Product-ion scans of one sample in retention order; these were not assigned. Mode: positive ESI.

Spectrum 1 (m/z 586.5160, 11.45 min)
299.1385;2%
304.2616;42%
305.2647;9%
306.2695;1%
327.2271;1%
586.5157;100%

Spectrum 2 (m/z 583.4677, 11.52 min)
299.1389;15%
300.1406;3%
301.2119;3%
304.2609;100%
305.2658;11%
327.2256;4%
581.3693;8%
583.4677;11%

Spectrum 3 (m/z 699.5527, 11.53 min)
226.9530;6%
301.2139;9%
302.2147;5%
303.2270;4%
331.1085;6%
343.1041;4%
353.0821;3%
403.2837;6%
405.2982;16%
406.3019;4%
407.3142;90%
408.3185;16%
409.3167;6%
418.3306;25%
419.3380;9%
432.3423;5%
560.5193;5%
597.4858;100%
598.4861;55%
599.4963;5%
651.2173;6%
699.5554;69%

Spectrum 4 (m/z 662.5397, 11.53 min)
101.0706;8%
122.0954;4%
291.2301;4%
305.2470;6%
327.2299;4%
365.2672;51%
366.2678;15%
379.2784;6%
380.2898;4%
393.2997;30%
394.3011;10%
406.3024;6%
573.4858;29%
574.4956;8%
575.4979;5%
587.5005;8%
601.5215;20%
602.5139;5%
609.4828;4%
659.5245;11%
660.5198;7%
662.5384;100%

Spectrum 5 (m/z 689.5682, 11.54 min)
158.9636;4%
175.0362;5%
305.2448;7%
365.0856;4%
405.2990;17%
406.3047;23%
407.3140;30%
408.3142;10%
431.3609;8%
587.5046;20%
588.5022;11%
651.2219;6%
685.5426;4%
686.4414;14%
686.5428;55%
687.5444;23%
687.5958;19%
689.5671;100%

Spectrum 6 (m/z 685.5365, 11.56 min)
405.2935;49%
406.3009;20%
407.3100;4%
431.3656;8%
432.3640;4%
559.4668;3%
587.5027;3%
651.2225;4%
685.5369;100%

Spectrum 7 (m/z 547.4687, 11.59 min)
319.2630;8%
545.3641;5%
547.4689;100%

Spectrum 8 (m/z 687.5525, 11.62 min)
303.2279;5%
304.2539;4%
317.2418;5%
391.2819;20%
393.2956;9%
405.3027;17%
406.3045;5%
407.3167;12%
408.3165;5%
431.3598;18%
432.3678;3%
548.4827;7%
571.4739;4%
586.5144;8%
587.5077;5%
599.5034;19%
600.5012;4%
651.2158;8%
685.4351;28%
685.5368;27%
687.5492;100%

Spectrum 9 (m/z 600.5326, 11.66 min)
303.2299;9%
318.2765;49%
319.2766;10%
547.4662;5%
597.4783;3%
598.4956;3%
600.5275;100%

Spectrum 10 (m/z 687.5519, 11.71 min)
303.2295;4%
391.2801;31%
393.2956;12%
402.3296;4%
599.4986;23%
600.4983;10%
601.5128;8%
685.4355;8%
687.5527;100%

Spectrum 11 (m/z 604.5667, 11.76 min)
76.0764;3%
303.2301;2%
304.2357;4%
305.2368;3%
319.2614;2%
320.2603;3%
321.2702;2%
322.3112;55%
323.3148;12%
340.3220;12%
600.5076;3%
601.5069;100%
602.5068;27%

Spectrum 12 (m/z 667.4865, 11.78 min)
145.1341;4%
303.2281;5%
319.2560;3%
409.3769;7%
599.4277;3%
599.4999;100%
600.5043;43%
601.5000;7%
665.9509;3%

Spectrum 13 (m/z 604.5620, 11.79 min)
303.2327;2%
304.2345;7%
305.2414;3%
319.2584;3%
320.2603;4%
321.2624;3%
322.3107;29%
323.3142;10%
324.3214;4%
340.3149;7%
600.4997;4%
601.5068;100%
602.5080;20%

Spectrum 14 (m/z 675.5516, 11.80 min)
95.0857;1%
114.0907;2%
125.0593;3%
291.2220;2%
305.2454;3%
319.2604;2%
379.2813;30%
380.2850;6%
396.3694;1%
407.3128;8%
408.3183;3%
417.3484;2%
573.4855;12%
574.4918;3%
599.5013;1%
601.5174;12%
602.5193;7%
673.5808;3%
675.5527;100%

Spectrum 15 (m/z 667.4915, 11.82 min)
145.1346;8%
146.1386;2%
209.1949;2%
297.2768;2%
303.2310;5%
317.2431;3%
319.2598;2%
409.3769;12%
410.3793;5%
599.5007;100%
600.5030;40%
601.5135;12%
664.5789;2%
665.9513;9%

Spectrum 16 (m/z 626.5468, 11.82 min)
329.2443;9%
330.2567;3%
331.1039;17%
343.1039;4%
623.0385;9%
624.0302;6%
626.5439;100%

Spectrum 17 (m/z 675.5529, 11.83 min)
97.0258;1%
305.2462;2%
319.2614;3%
379.2822;33%
380.2853;9%
381.2944;1%
393.2905;1%
407.3141;3%
573.4858;4%
574.4888;1%
599.5029;1%
601.5167;15%
602.5190;9%
603.5205;2%
673.5312;1%
673.5823;1%
675.5510;100%

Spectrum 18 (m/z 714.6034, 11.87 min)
431.3614;33%
432.3463;53%
433.3476;14%
434.3475;4%
714.6011;100%

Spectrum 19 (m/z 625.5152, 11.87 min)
289.9407;2%
331.0984;3%
331.9536;3%
343.1074;5%
353.9538;4%
355.0690;2%
393.9659;8%
413.9781;4%
415.9724;2%
455.9829;5%
475.9932;3%
477.9906;4%
540.0083;20%
541.0054;6%
558.0156;7%
559.0081;3%
622.0275;100%
623.0317;42%
625.5194;22%

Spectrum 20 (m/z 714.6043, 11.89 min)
431.3587;32%
432.3481;56%
433.3505;20%
712.3842;5%
714.5988;100%

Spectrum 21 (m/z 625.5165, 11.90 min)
267.9380;2%
309.9497;2%
331.1031;17%
331.9609;2%
355.0741;3%
373.9558;4%
391.9720;3%
393.9762;6%
413.9681;3%
475.9929;6%
477.9865;6%
540.0059;13%
541.0058;5%
558.0161;5%
561.4832;2%
602.0303;3%
622.0264;100%
623.0308;40%
625.5149;11%

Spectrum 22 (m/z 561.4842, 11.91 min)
265.2140;5%
319.2618;8%
559.1348;4%
559.3839;5%
559.4747;14%
559.5167;27%
561.4843;100%

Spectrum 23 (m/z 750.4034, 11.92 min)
327.2267;4%
599.5020;4%
685.5154;6%
686.5167;5%
709.3774;100%
710.3817;50%
711.3748;60%
712.3845;16%
746.7398;4%
747.2514;5%

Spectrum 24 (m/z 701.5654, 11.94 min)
303.2291;3%
317.2462;4%
356.0695;3%
405.2991;23%
406.2980;5%
407.3103;17%
417.3515;5%
419.3102;2%
561.4852;3%
562.4838;7%
599.4970;20%
600.5026;11%
601.5049;5%
699.5569;4%
699.5961;6%
701.5682;100%

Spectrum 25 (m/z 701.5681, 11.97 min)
125.0574;1%
303.2289;2%
304.2307;1%
305.2461;2%
317.2447;2%
405.2978;19%
406.3016;7%
407.3107;11%
408.3211;4%
417.3542;2%
561.4869;1%
599.5004;18%
600.5066;9%
601.5178;2%
602.5286;1%
698.4660;1%
698.6602;1%
698.9781;1%
699.5922;3%
701.5671;100%

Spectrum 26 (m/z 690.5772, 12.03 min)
216.9229;8%
226.9512;2%
331.0997;2%
408.3254;50%
409.3269;14%
409.3790;2%
410.3274;5%
431.3627;3%
432.3407;3%
465.3789;2%
561.4805;2%
562.4949;3%
687.6002;3%
688.5919;5%
690.5769;100%

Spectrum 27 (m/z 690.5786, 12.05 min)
90.9767;2%
145.1322;2%
158.9669;1%
216.9216;2%
226.9548;1%
386.3360;1%
408.3241;51%
409.3291;15%
410.3363;1%
465.3711;1%
561.4816;1%
562.4777;1%
687.5978;1%
689.0582;2%
690.5782;100%

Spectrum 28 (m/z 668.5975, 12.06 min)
105.0700;5%
122.0969;20%
123.0982;3%
158.9624;2%
226.9503;3%
232.1722;2%
386.3413;100%
387.3443;27%
388.3515;5%
389.3513;2%
408.3248;6%
409.3242;10%
587.4996;2%
599.5020;3%
600.4986;2%
665.5675;21%
666.1989;4%
666.4506;4%
666.5681;9%
666.6455;4%
666.6971;3%

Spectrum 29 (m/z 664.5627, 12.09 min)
90.9783;6%
105.0689;11%
122.0960;5%
158.9641;18%
226.9526;23%
284.8124;4%
386.3434;100%
387.3430;16%
408.3257;50%
409.3305;11%
599.4979;4%
600.4975;6%
664.5638;76%

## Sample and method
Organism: Homo sapiens
MS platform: maXis
Study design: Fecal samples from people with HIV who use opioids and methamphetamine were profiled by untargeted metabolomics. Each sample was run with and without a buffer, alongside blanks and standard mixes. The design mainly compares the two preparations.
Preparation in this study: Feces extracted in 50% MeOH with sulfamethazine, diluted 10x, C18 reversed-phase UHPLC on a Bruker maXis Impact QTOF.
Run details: material: feces; treatment: no buffer; extract: 50% methanol; clinical group: HIV infection with opioid and methamphetamine addiction; method: C18 RP-UHPLC, Bruker maXis Impact
Study: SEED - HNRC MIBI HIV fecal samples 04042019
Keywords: CMI, SEED, HIV, fecal, Human
MassIVE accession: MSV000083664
